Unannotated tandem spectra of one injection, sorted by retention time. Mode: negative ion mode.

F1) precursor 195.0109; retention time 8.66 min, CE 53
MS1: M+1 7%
(50.8712, 83);(53.8964, 64);(57.2967, 86);(91.9748, 100);(125.6753, 94)

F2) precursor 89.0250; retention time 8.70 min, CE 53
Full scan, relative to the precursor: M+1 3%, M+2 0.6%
(71.0139, 4);(87.0093, 2);(89.0250, 100)

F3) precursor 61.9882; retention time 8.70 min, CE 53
(61.9883, 100)

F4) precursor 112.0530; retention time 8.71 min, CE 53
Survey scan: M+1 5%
(54.5905, 3);(55.8638, 2);(57.5826, 3);(61.8986, 3);(62.4110, 3);(95.6594, 3);(96.7098, 3);(104.9836, 3);(112.0531, 100)

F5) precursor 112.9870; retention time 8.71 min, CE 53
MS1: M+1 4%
(68.9958, 100);(70.9056, 9);(85.0301, 16)

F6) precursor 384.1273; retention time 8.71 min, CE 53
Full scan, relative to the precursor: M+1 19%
(58.0887, 57);(91.9753, 100);(97.0054, 83);(157.0372, 75);(157.8881, 77);(202.7794, 68);(223.7882, 76)

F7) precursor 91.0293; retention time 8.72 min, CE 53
(56.4895, 19);(84.8911, 23);(91.0295, 100)

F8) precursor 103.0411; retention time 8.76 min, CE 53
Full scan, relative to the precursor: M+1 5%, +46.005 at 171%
(55.0417, 24);(57.0344, 81);(59.0137, 82);(73.0297, 49);(75.8951, 29);(103.0410, 100)

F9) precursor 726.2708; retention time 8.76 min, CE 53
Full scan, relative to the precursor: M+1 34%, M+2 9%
(56.0493, 27);(66.0352, 34);(91.9733, 62);(91.9787, 35);(93.0468, 72);(101.8636, 36);(134.9620, 33);(272.0891, 100)

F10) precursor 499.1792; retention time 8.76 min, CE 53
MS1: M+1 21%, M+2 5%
(91.9733, 100);(103.9191, 26);(157.1622, 27);(272.0895, 80);(430.1815, 37)

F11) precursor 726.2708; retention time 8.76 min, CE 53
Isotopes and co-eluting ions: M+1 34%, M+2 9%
(50.9500, 85);(91.9768, 98);(107.9571, 79);(108.1465, 83);(272.0894, 100);(284.0013, 94);(500.9585, 95);(644.8073, 95)

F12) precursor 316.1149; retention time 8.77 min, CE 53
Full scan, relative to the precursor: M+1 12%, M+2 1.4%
(89.0252, 58);(91.9754, 100);(122.1388, 35);(180.0417, 34);(215.1526, 41);(234.2234, 32)

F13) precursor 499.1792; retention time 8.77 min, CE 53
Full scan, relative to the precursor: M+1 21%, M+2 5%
(55.9311, 73);(162.9634, 85);(239.0666, 91);(379.0421, 96);(473.2312, 100)

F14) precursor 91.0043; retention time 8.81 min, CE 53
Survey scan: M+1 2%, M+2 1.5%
(51.6039, 77);(57.6129, 100);(59.2193, 88);(68.9226, 94);(69.9665, 90);(73.6776, 98)

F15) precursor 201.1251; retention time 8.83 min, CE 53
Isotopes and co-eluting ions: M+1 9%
(88.0412, 60);(99.0185, 21);(151.1638, 20);(157.1354, 27);(201.1251, 100)

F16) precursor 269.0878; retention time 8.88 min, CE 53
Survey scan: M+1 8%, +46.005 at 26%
(89.0251, 70);(91.9728, 100);(91.9780, 54);(163.8509, 33);(186.7802, 31)

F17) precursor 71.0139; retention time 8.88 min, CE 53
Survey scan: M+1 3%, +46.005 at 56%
(52.8411, 18);(71.0140, 100)

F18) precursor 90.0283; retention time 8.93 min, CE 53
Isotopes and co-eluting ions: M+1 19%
(52.1228, 3);(67.7641, 3);(74.6645, 4);(90.0284, 100)

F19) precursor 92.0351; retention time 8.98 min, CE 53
(53.1667, 10);(92.0351, 100)

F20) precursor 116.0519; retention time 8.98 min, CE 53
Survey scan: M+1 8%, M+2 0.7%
(86.3538, 2);(86.9987, 2);(87.1906, 2);(100.9291, 2);(116.0520, 100)

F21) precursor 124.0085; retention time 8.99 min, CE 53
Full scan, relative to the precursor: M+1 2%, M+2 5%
(79.9578, 100);(91.9732, 3);(124.0087, 51)

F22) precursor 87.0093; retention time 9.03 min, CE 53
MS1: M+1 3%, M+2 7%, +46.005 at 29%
(58.2364, 16);(87.0093, 100)

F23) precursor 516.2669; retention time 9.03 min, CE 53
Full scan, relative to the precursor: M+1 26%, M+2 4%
(88.0409, 49);(91.9735, 69);(96.0099, 28);(191.0051, 24);(516.2645, 100)

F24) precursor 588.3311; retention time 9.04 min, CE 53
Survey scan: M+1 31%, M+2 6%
(59.0136, 8);(78.9594, 78);(91.9774, 6);(152.9970, 4);(168.0437, 4);(242.0805, 4);(303.2317, 5);(304.2355, 9);(314.7748, 3);(437.0388, 3);(528.3102, 10);(529.3131, 100);(582.3339, 3)

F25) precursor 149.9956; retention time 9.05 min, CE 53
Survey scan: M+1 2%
(54.4848, 68);(68.8665, 64);(70.8683, 74);(79.3162, 89);(90.6734, 88);(110.8386, 89);(115.6631, 100)

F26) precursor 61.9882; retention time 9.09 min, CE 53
(61.9883, 100)

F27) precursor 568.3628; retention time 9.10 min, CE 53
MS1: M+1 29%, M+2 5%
(53.0644, 5);(53.9589, 6);(78.9593, 100);(80.9639, 9);(91.9715, 9);(91.9766, 16);(271.9583, 7);(283.2646, 44);(284.2672, 55);(285.2707, 66);(452.4040, 9);(509.3436, 11);(510.3487, 55);(535.1094, 8);(542.7336, 8)

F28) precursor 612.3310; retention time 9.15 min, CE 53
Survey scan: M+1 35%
(54.0623, 7);(78.9594, 100);(91.9717, 18);(91.9775, 21);(109.9934, 9);(118.8610, 10);(138.1273, 10);(210.0141, 9);(554.3268, 52)

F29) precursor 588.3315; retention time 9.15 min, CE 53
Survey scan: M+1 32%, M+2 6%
(59.0136, 4);(78.9594, 100);(80.9638, 5);(91.9731, 4);(91.9779, 3);(123.8579, 3);(152.9966, 4);(156.9157, 2);(168.0441, 5);(189.1090, 2);(224.0687, 3);(259.7836, 3);(305.2484, 10);(346.9839, 3);(529.3116, 4);(530.3199, 60)

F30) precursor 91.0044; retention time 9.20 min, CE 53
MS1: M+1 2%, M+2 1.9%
(50.1856, 73);(61.8525, 77);(63.6095, 72);(72.2133, 85);(88.3949, 100)

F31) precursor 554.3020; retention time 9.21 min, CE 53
(78.9594, 100);(152.9970, 4);(168.0440, 6);(224.0710, 5);(269.2195, 2);(269.2488, 44);(279.2328, 46);(494.3249, 27);(504.3097, 41);(554.2980, 18)

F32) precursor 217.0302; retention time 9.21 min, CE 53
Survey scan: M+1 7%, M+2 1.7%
(83.3186, 43);(87.0364, 44);(90.6895, 45);(91.9724, 100);(91.9773, 65);(131.4574, 56)

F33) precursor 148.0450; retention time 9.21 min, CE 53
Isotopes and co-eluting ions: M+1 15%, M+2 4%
(67.7634, 29);(76.2004, 29);(79.6660, 32);(79.8859, 30);(91.9738, 100);(97.4454, 30);(97.7520, 34);(111.6943, 29);(118.2915, 36);(148.0447, 68)

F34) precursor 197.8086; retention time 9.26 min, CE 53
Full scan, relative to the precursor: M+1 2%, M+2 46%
(81.9351, 4);(89.0916, 3);(91.9740, 12);(91.9794, 4);(160.8434, 34);(162.8402, 100);(191.8315, 5);(197.8088, 44)

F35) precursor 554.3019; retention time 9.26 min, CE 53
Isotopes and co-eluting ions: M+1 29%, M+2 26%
(78.9593, 100);(97.0329, 3);(152.9967, 5);(168.0445, 4);(188.1064, 3);(217.9570, 3);(224.0693, 5);(270.2506, 4);(279.2336, 18);(280.2365, 38);(495.3281, 8);(505.3136, 56)

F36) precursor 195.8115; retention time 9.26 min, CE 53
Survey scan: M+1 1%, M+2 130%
(58.0711, 2);(65.0343, 3);(75.8937, 3);(90.9374, 3);(91.9741, 7);(158.8483, 3);(160.8431, 100);(195.8117, 29)

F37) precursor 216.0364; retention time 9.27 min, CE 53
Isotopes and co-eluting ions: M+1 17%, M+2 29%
(58.4206, 26);(61.7937, 31);(62.6973, 26);(73.2634, 32);(91.9737, 100);(102.2971, 29);(107.2731, 32);(137.2865, 33);(173.0661, 35)

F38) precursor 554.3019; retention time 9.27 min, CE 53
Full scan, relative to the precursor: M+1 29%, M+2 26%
(78.9594, 100);(91.9739, 5);(152.9971, 5);(168.0443, 4);(224.0696, 4);(279.2330, 37);(281.2485, 38);(504.3092, 35);(506.3227, 27)

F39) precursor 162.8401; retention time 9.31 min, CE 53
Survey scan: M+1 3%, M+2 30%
(130.4745, 1);(161.1703, 1);(162.8403, 100)

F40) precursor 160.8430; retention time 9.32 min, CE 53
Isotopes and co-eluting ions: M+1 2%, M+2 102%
(154.0263, 1);(160.8433, 100)

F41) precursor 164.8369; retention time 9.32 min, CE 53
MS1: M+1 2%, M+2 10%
(54.6918, 2);(55.8298, 2);(56.3749, 2);(74.3022, 3);(77.4607, 3);(91.9743, 7);(94.4102, 3);(160.8516, 3);(164.8371, 100)

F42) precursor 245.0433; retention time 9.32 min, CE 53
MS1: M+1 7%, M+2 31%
(59.0137, 100);(91.9720, 35);(91.9770, 63);(153.9624, 30);(209.0676, 38);(245.0443, 36)

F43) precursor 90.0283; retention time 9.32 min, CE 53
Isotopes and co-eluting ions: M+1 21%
(52.2151, 3);(54.6625, 4);(69.5972, 4);(79.5987, 4);(84.8137, 4);(90.0284, 100)

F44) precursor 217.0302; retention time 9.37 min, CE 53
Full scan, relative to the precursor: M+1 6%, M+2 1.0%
(57.8927, 26);(91.9739, 100);(93.1192, 36);(176.0830, 32)

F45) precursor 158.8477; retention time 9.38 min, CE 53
(53.4158, 7);(56.8744, 7);(57.4556, 7);(63.8386, 6);(71.1162, 7);(76.4052, 7);(91.9718, 10);(129.6619, 8);(150.8085, 8);(158.8477, 100)

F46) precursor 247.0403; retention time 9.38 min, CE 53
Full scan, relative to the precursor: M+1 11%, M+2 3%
(59.0136, 50);(91.9746, 100);(119.0369, 35);(212.0961, 32)

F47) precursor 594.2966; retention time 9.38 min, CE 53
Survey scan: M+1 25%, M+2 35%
(78.9594, 100);(91.9728, 21);(115.8486, 11);(484.4330, 12);(544.3026, 55);(594.2975, 37)

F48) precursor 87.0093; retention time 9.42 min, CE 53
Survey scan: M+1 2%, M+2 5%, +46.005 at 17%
(53.3278, 27);(67.7890, 27);(80.9604, 27);(82.7021, 29);(83.9765, 25);(87.0095, 100)

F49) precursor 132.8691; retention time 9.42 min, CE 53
(52.0696, 5);(66.9990, 6);(71.0139, 12);(72.9933, 6);(91.9760, 8);(115.0049, 17);(132.8693, 100)

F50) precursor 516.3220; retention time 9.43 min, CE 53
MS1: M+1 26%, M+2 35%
(78.9593, 100);(168.0444, 7);(241.2176, 4);(377.2453, 6);(466.3327, 13);(516.3251, 11)

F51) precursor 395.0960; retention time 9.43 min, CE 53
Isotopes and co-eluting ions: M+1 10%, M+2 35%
(110.8900, 12);(184.0672, 13);(215.0333, 100);(229.7866, 15);(303.6909, 15)

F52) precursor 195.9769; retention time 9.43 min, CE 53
(70.9462, 4);(72.9433, 4);(160.8431, 100)

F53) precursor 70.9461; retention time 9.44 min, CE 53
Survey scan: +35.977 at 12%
(54.0382, 86);(55.5842, 100);(62.9890, 88);(63.6292, 93)

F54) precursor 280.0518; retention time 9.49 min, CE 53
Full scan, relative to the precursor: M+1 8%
(50.6839, 69);(53.6183, 74);(53.7134, 69);(53.8821, 70);(56.3726, 73);(80.7326, 89);(159.5283, 90);(202.1860, 100)

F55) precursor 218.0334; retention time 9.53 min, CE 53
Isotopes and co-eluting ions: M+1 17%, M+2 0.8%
(77.0972, 54);(88.0831, 58);(91.9749, 100);(127.9276, 59);(157.0785, 71);(186.0177, 65)

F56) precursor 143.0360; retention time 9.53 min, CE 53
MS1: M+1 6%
(66.0461, 39);(69.0342, 49);(71.0140, 100);(73.0295, 61);(85.0300, 96);(87.0094, 45);(91.9715, 56);(91.9764, 79);(108.8956, 48)

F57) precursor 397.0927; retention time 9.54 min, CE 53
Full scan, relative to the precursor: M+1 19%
(61.2648, 6);(67.2748, 8);(71.6186, 7);(75.7944, 7);(79.1354, 7);(91.9729, 9);(110.2002, 7);(145.6683, 7);(156.6660, 9);(199.8741, 8);(217.0303, 100)

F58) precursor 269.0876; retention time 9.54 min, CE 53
(53.8286, 49);(54.6835, 65);(76.5092, 68);(78.2884, 57);(81.7648, 73);(89.0252, 100);(91.9732, 76);(96.7694, 62)

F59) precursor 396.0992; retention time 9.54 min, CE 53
(51.9281, 22);(58.0389, 20);(162.1280, 29);(215.0340, 100);(216.0369, 91);(328.8239, 31)

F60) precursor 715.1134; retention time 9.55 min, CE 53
(50.0474, 22);(91.9737, 100);(223.0433, 29);(288.7572, 30);(443.7718, 33)

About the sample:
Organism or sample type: Rattus norvegicus
Mass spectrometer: Thermo Q Exactive Orbitrap
Sample: material: serum; treatment: fluoxetine; health: control (group housed); time: 3 weeks treatment; dose: 15 mg/kg/day; group: Control
Data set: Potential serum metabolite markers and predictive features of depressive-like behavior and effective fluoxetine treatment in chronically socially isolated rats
